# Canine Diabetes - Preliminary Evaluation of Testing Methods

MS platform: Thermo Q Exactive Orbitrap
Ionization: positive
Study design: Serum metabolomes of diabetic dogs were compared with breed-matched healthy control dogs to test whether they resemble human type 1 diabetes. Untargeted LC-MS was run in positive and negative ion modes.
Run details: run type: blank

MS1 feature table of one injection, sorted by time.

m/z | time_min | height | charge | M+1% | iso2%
198.9567 | 0.63 | 1.4e5 | - | - | -
211.9839 | 0.63 | 8.2e4 | - | - | -
193.9734 | 0.64 | 2.7e5 | - | - | -
239.0877 | 0.64 | 1.0e5 | - | - | -
180.0630 | 0.64 | 8.2e4 | - | - | -
413.2654 | 0.64 | 7.4e4 | - | - | -
249.1823 | 0.64 | 7.0e4 | - | - | -
181.0833 | 0.64 | 6.3e5 | 1 | 8 | -
179.0677 | 0.64 | 5.1e5 | - | - | -
195.0991 | 0.64 | 4.5e5 | - | - | -
193.0833 | 0.64 | 4.1e5 | - | - | -
356.9085 | 0.64 | 4.1e5 | - | - | -
165.0521 | 0.64 | 3.7e5 | - | - | -
170.9568 | 0.64 | 3.6e5 | - | - | -
83.0216 | 0.64 | 3.5e5 | - | - | -
207.1352 | 0.64 | 3.5e5 | - | - | -
304.8938 | 0.64 | 3.2e5 | - | - | -
157.0467 | 0.64 | 3.1e5 | - | - | -
207.0989 | 0.64 | 2.9e5 | - | - | -
142.9479 | 0.64 | 2.8e5 | - | - | -
236.9063 | 0.64 | 2.7e5 | - | - | -
209.1146 | 0.64 | 2.6e5 | - | - | -
134.9663 | 0.64 | 2.0e5 | - | - | -
191.1040 | 0.64 | 2.0e5 | - | - | -
171.0628 | 0.64 | 2.0e5 | - | - | -
164.9297 | 0.64 | 1.9e5 | - | - | -
218.9195 | 0.64 | 1.8e5 | - | - | -
163.0728 | 0.64 | 1.8e5 | - | - | -
196.9609 | 0.64 | 1.7e5 | - | - | -
138.0524 | 0.64 | 1.7e5 | - | - | -
237.1458 | 0.64 | 1.6e5 | - | - | -
221.1144 | 0.64 | 1.6e5 | - | - | -
492.8835 | 0.64 | 1.6e5 | - | - | -
195.0627 | 0.64 | 1.5e5 | - | - | -
141.0715 | 0.64 | 1.4e5 | - | - | -
352.8964 | 0.64 | 1.3e5 | - | - | -
201.0731 | 0.64 | 1.3e5 | - | - | -
225.9144 | 0.64 | 1.1e5 | - | - | -
235.1665 | 0.64 | 1.0e5 | - | - | -
560.8709 | 0.64 | 1.0e5 | - | - | -
